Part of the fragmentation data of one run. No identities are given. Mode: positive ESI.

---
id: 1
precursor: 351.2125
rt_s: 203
mz_array: [351.2124, 349.1719, 349.1371, 333.1505, 333.3008, 105.0398, 121.0629, 333.1784, 149.0316, 336.0939, 311.1204, 333.2185, 233.0182, 333.0726, 289.1528, 235.0965, 315.0198, 181.0714]
intensity_array: [1.000, 0.311, 0.105, 0.103, 0.086, 0.073, 0.070, 0.069, 0.068, 0.068, 0.067, 0.062, 0.059, 0.057, 0.056, 0.055, 0.054, 0.053]

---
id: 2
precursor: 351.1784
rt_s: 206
mz_array: [351.1770, 235.0889, 349.1764, 105.0325, 236.0975, 293.1278, 149.0595, 307.1400, 349.1449, 177.0480, 333.1735, 91.0561, 349.1049, 333.2075, 175.1084, 234.0884, 273.1495, 277.1125]
intensity_array: [1.000, 0.303, 0.158, 0.148, 0.132, 0.120, 0.106, 0.092, 0.086, 0.063, 0.063, 0.062, 0.057, 0.056, 0.055, 0.055, 0.051, 0.051]

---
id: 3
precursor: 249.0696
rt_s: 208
mz_array: [249.0732, 129.0539, 244.0960, 230.0579, 135.1067, 193.1281, 231.1238, 173.0941, 159.1234, 105.0321, 110.1337, 235.0767]
intensity_array: [1.000, 0.556, 0.133, 0.101, 0.096, 0.086, 0.076, 0.070, 0.066, 0.047, 0.035, 0.035]

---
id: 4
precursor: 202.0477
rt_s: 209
mz_array: [202.0472, 153.0856, 178.9994, 161.0450, 182.0336, 129.0527, 141.0838, 185.1165, 162.0300, 169.9700, 183.2301]
intensity_array: [1.000, 0.163, 0.140, 0.130, 0.130, 0.120, 0.112, 0.102, 0.081, 0.076, 0.053]

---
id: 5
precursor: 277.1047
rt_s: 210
mz_array: [277.1020, 178.9952, 247.0837, 241.1898, 275.0788, 149.0588, 275.2070, 125.0906, 201.0932, 201.0515, 91.9397, 205.1024, 273.0643, 191.0867, 260.1906, 273.8172]
intensity_array: [1.000, 0.105, 0.081, 0.069, 0.067, 0.066, 0.065, 0.059, 0.059, 0.058, 0.055, 0.051, 0.049, 0.048, 0.044, 0.021]

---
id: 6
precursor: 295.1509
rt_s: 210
mz_array: [295.1513, 279.1625, 293.1791, 293.1235, 293.1548, 277.2076, 93.0714, 274.0801, 248.1615, 293.2134, 293.0523, 173.1202, 197.1269, 229.1110, 293.0964, 131.0682, 195.1373, 221.0659]
intensity_array: [1.000, 0.301, 0.270, 0.226, 0.226, 0.168, 0.138, 0.135, 0.133, 0.122, 0.120, 0.115, 0.107, 0.106, 0.106, 0.104, 0.104, 0.104]

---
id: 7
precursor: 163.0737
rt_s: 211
mz_array: [163.0712, 105.0317, 106.0274, 123.0448, 107.0724, 145.0937]
intensity_array: [1.000, 0.256, 0.127, 0.079, 0.073, 0.070]

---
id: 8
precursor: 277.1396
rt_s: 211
mz_array: [183.1272, 177.1310, 209.1171, 107.0490, 242.9953, 275.1246, 241.0560, 125.0630, 237.1066, 255.0310, 229.9827, 182.0260, 204.0579, 160.9896, 132.1580, 255.0966, 151.0738]
intensity_array: [1.000, 0.814, 0.802, 0.767, 0.709, 0.663, 0.581, 0.523, 0.512, 0.488, 0.465, 0.430, 0.430, 0.395, 0.314, 0.314, 0.174]

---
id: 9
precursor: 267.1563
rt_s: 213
mz_array: [267.1558, 208.0955, 163.0485, 207.1820, 249.1479, 209.0978, 210.1266, 250.1422, 178.9994, 248.1374, 212.0646, 243.0952, 250.1079, 183.1246, 207.0491, 183.1017, 233.0668, 263.0750]
intensity_array: [1.000, 0.067, 0.064, 0.055, 0.055, 0.054, 0.053, 0.052, 0.046, 0.044, 0.044, 0.041, 0.041, 0.040, 0.039, 0.037, 0.037, 0.033]

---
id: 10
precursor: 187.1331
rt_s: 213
mz_array: [105.0362, 169.1076, 181.1226, 105.0696, 83.0828, 86.0383, 165.1168, 109.1041, 163.1072, 141.1255, 99.0811, 102.0590, 168.1062, 170.1182, 152.0955, 123.1200]
intensity_array: [1.000, 0.693, 0.632, 0.605, 0.588, 0.579, 0.570, 0.562, 0.518, 0.456, 0.421, 0.386, 0.386, 0.334, 0.298, 0.272]

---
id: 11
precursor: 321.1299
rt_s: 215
mz_array: [321.1303, 319.1085, 305.1438, 175.0769, 319.2206, 319.1526, 262.9637, 258.1960, 128.0819, 171.1387, 173.1092, 304.2085, 272.1074, 287.1033, 145.0876, 211.0688, 240.9775, 145.0549]
intensity_array: [1.000, 0.117, 0.065, 0.057, 0.056, 0.054, 0.046, 0.044, 0.043, 0.042, 0.042, 0.041, 0.040, 0.039, 0.038, 0.038, 0.037, 0.035]

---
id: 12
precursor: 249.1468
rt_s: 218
mz_array: [183.0971, 231.1528, 169.1412, 145.1013, 207.0931, 195.1247, 185.0964, 231.0638, 198.0111, 215.1301, 233.1423, 129.0619, 123.0479, 132.1092]
intensity_array: [1.000, 0.785, 0.734, 0.684, 0.646, 0.633, 0.608, 0.557, 0.494, 0.468, 0.443, 0.367, 0.241, 0.228]

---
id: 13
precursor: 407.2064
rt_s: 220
mz_array: [251.1286, 405.2054, 405.1776, 233.0837, 234.0773, 251.1079, 372.1980, 233.0661, 174.0375, 389.1758, 390.2032, 293.1445, 225.1487, 352.8549, 261.1155, 235.0958, 385.2125, 165.1265]
intensity_array: [1.000, 0.987, 0.953, 0.811, 0.804, 0.595, 0.581, 0.540, 0.439, 0.439, 0.439, 0.426, 0.398, 0.392, 0.385, 0.358, 0.358, 0.351]

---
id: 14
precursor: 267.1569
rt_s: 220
mz_array: [267.1552, 95.0827, 249.1566, 139.1163, 231.1835, 215.0066, 107.0302, 133.0270, 239.2225, 245.0385, 250.0673, 232.0910, 247.0891, 249.0642, 127.0806, 247.0618, 170.1088, 191.0649]
intensity_array: [1.000, 0.172, 0.164, 0.116, 0.103, 0.096, 0.094, 0.093, 0.091, 0.091, 0.083, 0.079, 0.073, 0.068, 0.066, 0.065, 0.060, 0.055]

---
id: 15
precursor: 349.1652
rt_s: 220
mz_array: [349.1645, 347.1853, 307.1751, 347.1450, 333.2159, 160.9586, 293.0909, 161.1043, 294.2340, 301.1405, 261.0807, 291.1637, 175.0978, 107.0830, 180.1157, 327.0192, 211.0534, 329.1652]
intensity_array: [1.000, 0.840, 0.405, 0.351, 0.313, 0.259, 0.225, 0.214, 0.214, 0.206, 0.195, 0.195, 0.187, 0.179, 0.179, 0.168, 0.164, 0.164]

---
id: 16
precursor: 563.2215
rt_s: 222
mz_array: [337.1077, 338.1009, 249.1015, 365.1268, 351.1161, 249.1553, 233.0534, 178.1124, 335.1722, 561.3011, 267.1047, 365.0439, 336.9984, 159.1021, 233.0751, 341.0974, 250.1361, 299.1345]
intensity_array: [1.000, 0.215, 0.166, 0.147, 0.094, 0.090, 0.086, 0.080, 0.077, 0.075, 0.068, 0.066, 0.063, 0.059, 0.056, 0.054, 0.051, 0.051]

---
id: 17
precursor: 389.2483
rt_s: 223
mz_array: [389.2497, 369.1369, 351.1174, 387.1472, 337.1078, 235.0864, 167.0674, 357.1073, 295.1069, 305.0764, 111.0770, 329.1058, 227.1234, 338.0883, 319.0967, 352.1396, 275.0647, 228.1245]
intensity_array: [1.000, 0.165, 0.126, 0.118, 0.089, 0.068, 0.059, 0.057, 0.054, 0.054, 0.051, 0.051, 0.050, 0.050, 0.048, 0.047, 0.046, 0.042]

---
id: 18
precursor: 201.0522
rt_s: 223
mz_array: [123.0766, 183.0909, 85.0983, 160.9703, 182.1199, 185.1154, 142.1016, 178.9950, 132.9309, 146.0836, 151.1483, 113.0883]
intensity_array: [1.000, 0.938, 0.892, 0.800, 0.769, 0.631, 0.600, 0.523, 0.277, 0.277, 0.277, 0.185]

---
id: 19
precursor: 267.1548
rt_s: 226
mz_array: [267.1576, 265.1360, 249.1267, 95.0885, 133.0169, 133.0913, 191.0585, 165.0918, 249.1499, 251.1499, 205.1870, 233.1425, 223.2022, 125.0979, 197.0094, 197.2404, 173.1305, 251.2056]
intensity_array: [1.000, 0.128, 0.098, 0.092, 0.092, 0.081, 0.081, 0.076, 0.076, 0.075, 0.073, 0.073, 0.072, 0.070, 0.070, 0.070, 0.067, 0.060]

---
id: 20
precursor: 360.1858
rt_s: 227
mz_array: [163.0718, 105.0307, 329.0976, 343.1710, 164.0764, 307.1416, 313.1683, 153.0904, 217.1335, 105.0136, 165.0844, 271.0583, 333.0349, 197.0519, 151.0766, 181.0488, 111.1154, 189.1233]
intensity_array: [1.000, 0.173, 0.118, 0.102, 0.098, 0.091, 0.090, 0.087, 0.086, 0.085, 0.084, 0.081, 0.081, 0.080, 0.074, 0.071, 0.070, 0.070]

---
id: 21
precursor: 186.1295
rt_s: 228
mz_array: [186.1306, 163.1148, 181.1188, 163.0822, 169.1161, 125.0790, 109.0613, 158.1342, 97.0475, 162.0107, 75.0225, 121.0599, 166.0181, 99.0846, 93.0395, 145.1012, 169.0846, 164.9227]
intensity_array: [1.000, 0.667, 0.330, 0.311, 0.264, 0.223, 0.195, 0.195, 0.189, 0.173, 0.164, 0.154, 0.138, 0.135, 0.132, 0.132, 0.132, 0.085]

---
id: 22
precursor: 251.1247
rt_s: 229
mz_array: [251.1217, 135.1193, 235.1093, 208.9931, 247.0932, 197.1241, 228.1093, 233.1608, 101.0897, 109.0590, 145.0598, 166.0558, 235.1734, 249.1577, 185.0747, 111.1229, 211.1664]
intensity_array: [1.000, 0.126, 0.106, 0.099, 0.087, 0.082, 0.082, 0.082, 0.080, 0.080, 0.080, 0.065, 0.059, 0.059, 0.046, 0.035, 0.033]

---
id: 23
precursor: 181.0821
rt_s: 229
mz_array: [163.0723, 159.9643, 123.0413, 120.0778, 99.0472, 106.0327, 109.1053, 117.9439, 157.9806, 175.0152, 105.0341, 135.0667, 165.0932, 91.0543, 163.1164, 148.9669, 163.1412]
intensity_array: [1.000, 0.853, 0.672, 0.615, 0.524, 0.484, 0.475, 0.475, 0.475, 0.475, 0.459, 0.459, 0.434, 0.426, 0.401, 0.328, 0.279]

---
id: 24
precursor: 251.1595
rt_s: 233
mz_array: [251.1586, 191.0984, 169.0718, 207.1685, 249.1226, 247.0913, 160.1030, 212.2171]
intensity_array: [1.000, 0.143, 0.110, 0.096, 0.096, 0.081, 0.051, 0.028]

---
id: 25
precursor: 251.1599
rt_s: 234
mz_array: [251.1619, 247.0761, 163.0741, 233.1565, 95.0501, 97.0519, 191.0629, 93.0639, 137.0634, 217.1923, 196.9852, 122.8828, 182.9622, 155.0744]
intensity_array: [1.000, 0.172, 0.135, 0.131, 0.106, 0.097, 0.097, 0.092, 0.083, 0.082, 0.078, 0.058, 0.052, 0.049]

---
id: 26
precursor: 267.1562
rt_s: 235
mz_array: [267.1539, 249.1457, 207.1270, 79.0499, 203.1447, 249.0849, 173.1240, 125.1019, 197.0880, 99.0839, 209.0957, 190.1606, 127.0661, 243.1078, 248.1362, 251.1290, 175.1110, 189.1015]
intensity_array: [1.000, 0.110, 0.093, 0.081, 0.076, 0.071, 0.069, 0.067, 0.067, 0.066, 0.062, 0.061, 0.060, 0.060, 0.058, 0.058, 0.056, 0.056]

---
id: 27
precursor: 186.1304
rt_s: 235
mz_array: [163.1152, 167.1061, 186.1269, 181.1261, 145.1093, 181.1099, 121.1024, 113.0952]
intensity_array: [1.000, 0.685, 0.657, 0.363, 0.342, 0.342, 0.288, 0.082]

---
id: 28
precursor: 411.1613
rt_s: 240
mz_array: [411.1645, 351.1373, 409.1772, 409.2377, 121.1045, 391.2215, 291.1227, 351.0827, 393.2406, 149.0722, 167.0727, 195.1043, 107.0805, 179.0883, 222.1006, 369.0463, 205.1037, 291.0930]
intensity_array: [1.000, 0.180, 0.141, 0.111, 0.085, 0.079, 0.071, 0.052, 0.051, 0.050, 0.050, 0.050, 0.046, 0.046, 0.046, 0.046, 0.045, 0.044]

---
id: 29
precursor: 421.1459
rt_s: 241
mz_array: [421.1478, 419.2373, 261.0980, 105.0379, 253.1070, 419.1577, 339.2178, 95.0830, 213.1429, 349.1779, 149.0613, 230.1348, 167.0707, 313.0739, 383.3058, 204.0633, 278.0606, 313.1018]
intensity_array: [1.000, 0.417, 0.311, 0.249, 0.197, 0.195, 0.188, 0.186, 0.170, 0.170, 0.154, 0.143, 0.138, 0.136, 0.136, 0.120, 0.120, 0.120]

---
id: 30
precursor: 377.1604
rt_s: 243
mz_array: [258.0992, 313.0932, 105.0318, 295.0821, 160.9883, 197.0086, 215.0213, 249.0982, 375.1744, 229.0378, 173.0461, 178.9987, 191.0662, 209.0667, 259.0839, 163.0752, 314.0946, 237.0227]
intensity_array: [1.000, 0.261, 0.254, 0.153, 0.131, 0.105, 0.090, 0.080, 0.065, 0.051, 0.047, 0.045, 0.045, 0.040, 0.038, 0.037, 0.034, 0.032]

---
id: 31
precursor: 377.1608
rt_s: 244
mz_array: [258.0998, 375.1729, 215.0231, 377.1645, 313.0879, 99.0418, 359.2496, 197.0175, 303.0202, 131.0653, 258.0437, 155.1139, 218.1462, 241.1424, 267.1117, 237.1017, 343.1494, 375.2663]
intensity_array: [1.000, 0.987, 0.493, 0.485, 0.472, 0.393, 0.375, 0.345, 0.345, 0.327, 0.327, 0.323, 0.314, 0.301, 0.301, 0.292, 0.271, 0.266]

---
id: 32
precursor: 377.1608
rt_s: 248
mz_array: [258.0991, 105.0329, 295.0838, 197.0148, 313.0953, 179.0026, 160.9883, 215.0206, 296.0851, 375.1843, 319.0508, 277.0316, 198.0211, 359.2447, 255.0401, 277.0801, 210.0846, 320.0592]
intensity_array: [1.000, 0.204, 0.196, 0.156, 0.145, 0.113, 0.112, 0.092, 0.064, 0.063, 0.057, 0.055, 0.049, 0.046, 0.045, 0.044, 0.044, 0.043]

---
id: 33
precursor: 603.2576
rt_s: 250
mz_array: [365.1371, 261.1086, 366.1402, 365.0699, 262.1150, 367.1418, 243.0955, 363.1764, 337.1036]
intensity_array: [1.000, 0.311, 0.220, 0.073, 0.059, 0.056, 0.027, 0.025, 0.022]

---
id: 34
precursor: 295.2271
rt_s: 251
mz_array: [277.2218, 278.2202, 171.0962, 189.1185, 163.0466, 148.1220, 243.0974, 143.1042, 278.1701, 119.0894, 275.2090, 162.1063, 179.1426, 109.1059, 203.1408, 105.0367, 291.0653, 137.1208]
intensity_array: [1.000, 0.753, 0.532, 0.458, 0.381, 0.345, 0.268, 0.244, 0.241, 0.231, 0.231, 0.227, 0.221, 0.217, 0.217, 0.214, 0.207, 0.204]

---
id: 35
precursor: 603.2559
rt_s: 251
mz_array: [365.1339, 261.1086, 366.1365, 259.0924, 365.0614, 367.1340, 262.1161, 337.0992, 259.0540, 262.0716]
intensity_array: [1.000, 0.175, 0.162, 0.110, 0.054, 0.034, 0.030, 0.028, 0.021, 0.021]

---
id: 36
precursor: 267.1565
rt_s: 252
mz_array: [267.1537, 265.1074, 265.1359, 249.1426, 95.0928, 209.1130, 251.1609, 149.1148, 243.0453, 263.0639, 99.0815, 206.1288, 250.1627, 207.0205, 251.1235, 227.0372, 249.2161, 211.1192]
intensity_array: [1.000, 0.076, 0.076, 0.070, 0.059, 0.059, 0.059, 0.051, 0.051, 0.049, 0.047, 0.047, 0.047, 0.046, 0.042, 0.039, 0.036, 0.032]

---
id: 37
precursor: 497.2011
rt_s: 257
mz_array: [261.1069, 259.0918, 497.1945, 260.0956, 262.1114, 259.0475, 437.1693, 377.1548, 495.2606, 259.0147, 378.1504]
intensity_array: [1.000, 0.979, 0.276, 0.141, 0.133, 0.082, 0.080, 0.077, 0.038, 0.031, 0.020]

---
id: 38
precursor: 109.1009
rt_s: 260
mz_array: [109.1016, 96.0088]
intensity_array: [1.000, 0.161]

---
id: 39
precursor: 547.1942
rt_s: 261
mz_array: [337.1031, 233.0758, 338.1085, 338.0721, 339.1135, 234.0505, 183.1208, 261.1061, 307.1880, 262.1007, 335.1904, 545.3083, 311.2051, 336.9842, 127.1083, 359.1407, 361.1519, 435.0811]
intensity_array: [1.000, 0.196, 0.159, 0.077, 0.074, 0.051, 0.050, 0.047, 0.047, 0.042, 0.040, 0.035, 0.029, 0.027, 0.024, 0.024, 0.024, 0.023]

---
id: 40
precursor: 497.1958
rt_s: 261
mz_array: [261.1082, 497.2003, 377.1565, 259.0999, 261.0470, 235.1367, 233.0831, 317.1354, 437.1899, 337.1032, 457.1943, 495.1974, 250.1143, 262.1006, 236.1388, 495.2681, 495.1661, 294.1735]
intensity_array: [1.000, 0.492, 0.098, 0.091, 0.065, 0.046, 0.045, 0.041, 0.040, 0.039, 0.038, 0.037, 0.036, 0.035, 0.033, 0.033, 0.032, 0.029]

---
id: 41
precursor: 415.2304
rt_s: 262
mz_array: [125.0904, 261.1072, 379.2404, 153.1098, 207.0019, 233.0281, 178.0751, 233.0788, 151.0708, 229.1483, 227.1246, 227.1421, 367.2634, 277.1728, 396.2060, 308.1526, 355.1361, 307.1534]
intensity_array: [1.000, 0.699, 0.690, 0.663, 0.646, 0.602, 0.593, 0.593, 0.566, 0.540, 0.531, 0.487, 0.487, 0.478, 0.478, 0.469, 0.469, 0.442]

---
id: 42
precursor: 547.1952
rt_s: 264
mz_array: [337.0999, 233.0724, 338.1131, 339.0975, 261.1100, 234.0774, 197.1325, 219.1041, 271.1515, 193.0306, 545.2626, 313.0986, 97.0477, 293.1329, 307.1485, 335.1606, 344.1595, 280.1514]
intensity_array: [1.000, 0.137, 0.115, 0.048, 0.044, 0.043, 0.035, 0.030, 0.030, 0.029, 0.028, 0.027, 0.027, 0.026, 0.024, 0.023, 0.022, 0.022]

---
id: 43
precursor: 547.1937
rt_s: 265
mz_array: [337.1020, 338.1074, 233.0751, 261.1091, 545.3019, 233.0259, 234.0794, 335.1707, 281.1434, 105.0636, 389.1802, 307.1581, 309.1562, 125.9276, 333.1918, 308.2010, 335.1401, 199.1087]
intensity_array: [1.000, 0.217, 0.129, 0.060, 0.044, 0.040, 0.035, 0.034, 0.032, 0.031, 0.029, 0.028, 0.028, 0.027, 0.027, 0.025, 0.024, 0.023]

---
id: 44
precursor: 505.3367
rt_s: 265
mz_array: [505.3326, 267.1591, 149.0648, 503.3039, 261.1132, 265.1374, 233.0747, 489.2763, 268.1571, 271.1009, 503.1843, 295.1191, 295.2028, 281.1340, 161.0972, 337.1002, 160.9981, 263.1210]
intensity_array: [1.000, 0.178, 0.088, 0.079, 0.077, 0.067, 0.063, 0.056, 0.053, 0.053, 0.052, 0.051, 0.051, 0.050, 0.049, 0.049, 0.049, 0.044]

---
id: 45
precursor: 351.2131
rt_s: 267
mz_array: [351.2098, 349.1903, 158.0856, 349.1546, 105.0312, 331.2148, 238.0862, 96.0490, 233.0635, 306.0652, 138.1179, 233.0796, 273.1790, 165.0848, 106.0339, 202.0850, 339.0677, 287.1554]
intensity_array: [1.000, 0.282, 0.063, 0.063, 0.053, 0.051, 0.049, 0.045, 0.044, 0.043, 0.039, 0.038, 0.037, 0.036, 0.035, 0.035, 0.035, 0.034]

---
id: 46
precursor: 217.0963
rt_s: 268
mz_array: [105.0256, 163.0195, 183.0975, 213.9685, 143.0578, 134.1014, 207.1224, 197.0106, 105.0069, 215.0233]
intensity_array: [1.000, 0.899, 0.899, 0.797, 0.710, 0.652, 0.638, 0.594, 0.406, 0.246]

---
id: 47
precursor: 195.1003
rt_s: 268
mz_array: [195.0984, 82.9900, 139.0518, 124.1216, 148.0859, 151.1247, 105.0331, 150.0082, 157.0464]
intensity_array: [1.000, 0.276, 0.223, 0.112, 0.112, 0.103, 0.081, 0.081, 0.079]

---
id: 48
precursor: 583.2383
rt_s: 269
mz_array: [583.2324, 523.1926, 267.1526, 463.1866, 523.2223, 202.1325, 464.2002, 524.2169, 283.1265, 201.1218, 581.2846, 343.1400, 337.0948, 524.1396, 403.1555, 525.2114, 144.0889, 365.1435]
intensity_array: [1.000, 0.138, 0.114, 0.098, 0.084, 0.069, 0.059, 0.058, 0.056, 0.055, 0.053, 0.049, 0.044, 0.042, 0.040, 0.040, 0.037, 0.037]

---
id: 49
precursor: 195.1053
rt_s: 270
mz_array: [82.9912, 139.0544, 191.0462, 99.0394, 178.1292, 177.1530]
intensity_array: [1.000, 0.661, 0.615, 0.362, 0.323, 0.131]

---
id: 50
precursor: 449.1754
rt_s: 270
mz_array: [449.1780, 233.0782, 447.2323, 333.0958, 333.1947, 102.9416, 429.2577, 245.1379, 98.0662, 251.1360, 429.2127, 447.1722, 334.1139, 209.1255, 227.1267, 189.1088, 149.1019, 329.1937]
intensity_array: [1.000, 0.119, 0.080, 0.059, 0.044, 0.042, 0.042, 0.041, 0.040, 0.040, 0.038, 0.038, 0.037, 0.037, 0.037, 0.036, 0.035, 0.035]

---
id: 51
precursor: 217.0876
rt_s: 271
mz_array: [105.0399, 201.1414, 182.0934, 157.0240, 200.1192, 177.0834, 106.0383, 183.1019, 215.0337, 200.0732, 189.9774, 92.9042]
intensity_array: [1.000, 0.894, 0.882, 0.729, 0.694, 0.670, 0.576, 0.576, 0.553, 0.482, 0.376, 0.294]

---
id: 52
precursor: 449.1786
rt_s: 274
mz_array: [449.1759, 227.1245, 447.2714, 261.1100, 245.1391, 229.0654, 233.0793, 447.2169, 430.2450, 295.1228, 121.0485, 203.1049, 349.1165, 447.1520, 149.0568, 123.0463, 209.1040, 121.0883]
intensity_array: [1.000, 0.126, 0.120, 0.116, 0.101, 0.098, 0.094, 0.081, 0.078, 0.077, 0.072, 0.069, 0.067, 0.066, 0.062, 0.060, 0.059, 0.058]

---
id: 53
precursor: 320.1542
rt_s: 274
mz_array: [320.1535, 318.2206, 195.0680, 299.1541, 123.0874, 257.1149, 143.1403, 300.1874, 198.1136, 197.0734, 168.8703, 215.1366, 247.0796, 98.9743, 119.0886, 277.1627, 290.3530, 105.0371]
intensity_array: [1.000, 0.185, 0.140, 0.131, 0.126, 0.122, 0.118, 0.116, 0.115, 0.111, 0.109, 0.107, 0.104, 0.098, 0.098, 0.096, 0.092, 0.087]

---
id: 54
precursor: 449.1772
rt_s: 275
mz_array: [149.0612, 449.1776, 193.0836, 149.0240, 429.2462, 237.0727, 105.0312, 341.0980, 241.1374, 227.1313, 233.0805, 150.0655, 259.1399, 89.0515, 447.2342, 327.1492, 245.1448, 411.2353]
intensity_array: [1.000, 0.767, 0.609, 0.399, 0.398, 0.327, 0.277, 0.205, 0.205, 0.188, 0.185, 0.133, 0.130, 0.129, 0.121, 0.112, 0.109, 0.107]

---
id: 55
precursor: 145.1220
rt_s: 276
mz_array: [145.1252, 89.0573, 122.0234, 83.0877, 104.0064, 103.0797, 101.0652]
intensity_array: [1.000, 0.304, 0.148, 0.105, 0.085, 0.070, 0.053]

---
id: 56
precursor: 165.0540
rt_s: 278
mz_array: [165.0508, 105.0263, 106.0363, 143.9998]
intensity_array: [1.000, 0.176, 0.152, 0.114]

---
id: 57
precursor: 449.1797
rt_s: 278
mz_array: [449.1771, 149.0601, 447.2704, 233.0805, 193.0877, 163.0714, 341.1062, 327.1326, 261.1600, 89.0607, 447.1674, 447.2329, 315.1944, 193.1188, 387.2144, 123.0257, 217.0668, 181.0861]
intensity_array: [1.000, 0.369, 0.320, 0.294, 0.284, 0.201, 0.191, 0.165, 0.142, 0.117, 0.117, 0.114, 0.111, 0.109, 0.109, 0.103, 0.103, 0.099]

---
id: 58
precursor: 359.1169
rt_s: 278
mz_array: [163.0749, 193.0407, 105.0371, 203.0978, 169.0652, 208.0938, 305.2235, 357.2265, 120.1004, 164.0825, 357.1644, 149.0394, 261.1114, 257.1593, 163.0066, 189.1580, 301.0855, 227.0494]
intensity_array: [1.000, 0.204, 0.143, 0.137, 0.124, 0.121, 0.117, 0.115, 0.104, 0.095, 0.091, 0.089, 0.086, 0.081, 0.080, 0.078, 0.078, 0.075]

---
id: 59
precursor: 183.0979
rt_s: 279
mz_array: [165.0922, 141.0279, 88.9230, 152.1057, 131.9715, 159.9730, 141.9644, 108.9623, 136.1116, 125.0606, 133.9708, 165.0393]
intensity_array: [1.000, 0.569, 0.551, 0.495, 0.486, 0.477, 0.468, 0.413, 0.349, 0.275, 0.165, 0.101]

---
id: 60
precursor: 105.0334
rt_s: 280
mz_array: [105.0361, 105.0772]
intensity_array: [1.000, 0.183]

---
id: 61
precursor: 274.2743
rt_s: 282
mz_array: [274.2703, 256.2638, 239.1837, 133.0509, 128.1161, 255.1721, 234.9165, 271.0709, 230.2432, 105.0355, 173.1196, 133.0929, 225.0561, 89.0756, 245.1069, 213.0253, 240.1039, 235.9189]
intensity_array: [1.000, 0.146, 0.082, 0.066, 0.061, 0.060, 0.051, 0.048, 0.047, 0.046, 0.040, 0.039, 0.039, 0.038, 0.031, 0.029, 0.027, 0.025]

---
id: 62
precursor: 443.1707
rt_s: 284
mz_array: [233.0754, 234.0828, 234.0573, 343.0972, 231.0724, 161.1003, 181.1175, 127.0781, 441.2108, 315.2305, 83.0501, 332.1383, 111.0877, 241.1501, 215.0504, 227.0897, 159.1066, 117.0918]
intensity_array: [1.000, 0.132, 0.106, 0.103, 0.093, 0.091, 0.090, 0.080, 0.079, 0.074, 0.073, 0.073, 0.072, 0.065, 0.064, 0.064, 0.062, 0.061]

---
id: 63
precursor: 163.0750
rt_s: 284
mz_array: [163.0733, 105.0346, 107.0681, 105.0126]
intensity_array: [1.000, 0.295, 0.035, 0.026]

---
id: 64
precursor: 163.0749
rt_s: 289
mz_array: [163.0714, 105.0328, 105.0107, 139.9851, 107.0684]
intensity_array: [1.000, 0.612, 0.125, 0.078, 0.065]

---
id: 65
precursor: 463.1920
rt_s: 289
mz_array: [463.1895, 347.1085, 461.2554, 337.0657, 243.0439, 243.0919, 171.0679, 261.1092, 319.1108, 105.0695, 255.1456, 233.0836, 341.1163, 251.1000, 443.2643, 185.1112, 461.1921, 195.1620]
intensity_array: [1.000, 0.112, 0.054, 0.029, 0.025, 0.025, 0.025, 0.025, 0.022, 0.021, 0.020, 0.019, 0.018, 0.018, 0.018, 0.017, 0.016, 0.015]

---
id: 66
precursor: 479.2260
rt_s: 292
mz_array: [233.0773, 234.0867, 269.1245, 233.0235, 477.2783, 477.2341, 111.0778, 323.6754, 431.2928, 291.1475, 195.0652, 245.0491, 157.1529, 207.0780, 389.1756, 320.2323, 315.1039, 233.1544]
intensity_array: [1.000, 0.164, 0.146, 0.110, 0.072, 0.056, 0.055, 0.052, 0.052, 0.049, 0.048, 0.048, 0.047, 0.045, 0.043, 0.043, 0.042, 0.041]

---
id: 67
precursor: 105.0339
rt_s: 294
mz_array: [105.0351, 105.0726, 105.0117]
intensity_array: [1.000, 0.240, 0.172]

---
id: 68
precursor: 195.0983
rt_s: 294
mz_array: [195.0947, 110.1039, 191.9951, 91.0480, 81.0740, 179.0749, 159.1226, 133.0687, 135.0483, 93.0611, 123.1095, 177.0844]
intensity_array: [1.000, 0.268, 0.254, 0.250, 0.235, 0.210, 0.196, 0.188, 0.181, 0.159, 0.141, 0.141]

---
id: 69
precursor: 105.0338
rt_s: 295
mz_array: [105.0327, 105.0708]
intensity_array: [1.000, 0.149]

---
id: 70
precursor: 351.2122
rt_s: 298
mz_array: [351.2122, 349.2066, 349.1702, 207.1001, 245.0725, 189.1224, 149.0675, 211.1040, 273.1442, 181.0848, 293.1325, 333.1960, 115.9187, 316.1429, 149.1340, 167.1044, 349.3239, 173.0942]
intensity_array: [1.000, 0.408, 0.125, 0.123, 0.118, 0.111, 0.105, 0.102, 0.098, 0.095, 0.095, 0.093, 0.091, 0.091, 0.090, 0.088, 0.088, 0.079]

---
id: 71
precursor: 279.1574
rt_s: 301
mz_array: [279.1596, 233.1468, 107.0817, 277.1762, 127.0849, 261.2195, 91.0492, 263.2054, 121.0907, 117.0728, 262.2138, 167.1345, 127.0627, 163.0621, 183.1360, 206.1489, 141.1075, 263.2320]
intensity_array: [1.000, 0.208, 0.177, 0.166, 0.151, 0.149, 0.140, 0.137, 0.131, 0.121, 0.119, 0.111, 0.099, 0.099, 0.097, 0.093, 0.092, 0.092]

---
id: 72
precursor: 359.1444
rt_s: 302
mz_array: [163.0764, 359.1418, 147.0441, 147.0260, 191.0745, 262.1042, 237.0913, 84.1040, 143.0759, 227.1631, 95.0931, 303.1464, 188.1390, 323.2097, 148.0430, 343.1146, 91.0491, 160.9926]
intensity_array: [1.000, 0.828, 0.407, 0.177, 0.156, 0.148, 0.129, 0.122, 0.108, 0.108, 0.105, 0.096, 0.094, 0.089, 0.086, 0.085, 0.083, 0.082]

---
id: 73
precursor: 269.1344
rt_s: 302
mz_array: [269.1361, 267.1693, 95.0833, 95.0539, 93.0635, 134.1066, 251.1746, 113.0911, 121.1048, 162.1055, 137.1399, 139.1150, 172.1141, 253.2196, 233.1053, 133.0703, 251.0758, 251.1199]
intensity_array: [1.000, 0.337, 0.105, 0.099, 0.096, 0.093, 0.093, 0.080, 0.080, 0.080, 0.079, 0.074, 0.073, 0.073, 0.067, 0.065, 0.059, 0.046]

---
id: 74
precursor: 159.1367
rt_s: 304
mz_array: [159.1354, 89.0586, 103.0781, 97.9778, 103.0510, 140.1043, 141.0911, 75.0417, 90.0666, 135.0952, 81.0679, 89.0133, 141.1306]
intensity_array: [1.000, 0.327, 0.261, 0.168, 0.149, 0.127, 0.123, 0.110, 0.104, 0.085, 0.081, 0.064, 0.034]

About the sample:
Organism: Homo sapiens
MS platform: maXis
Study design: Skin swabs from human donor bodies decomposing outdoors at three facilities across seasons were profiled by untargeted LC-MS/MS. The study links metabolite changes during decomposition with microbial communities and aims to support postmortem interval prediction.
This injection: extract: 80% methanol; treatment: decomposition of donor body outdoors; clinical group: deceased; method: reverse phase C18, positive ESI, maXis II; material: skin swab
Project: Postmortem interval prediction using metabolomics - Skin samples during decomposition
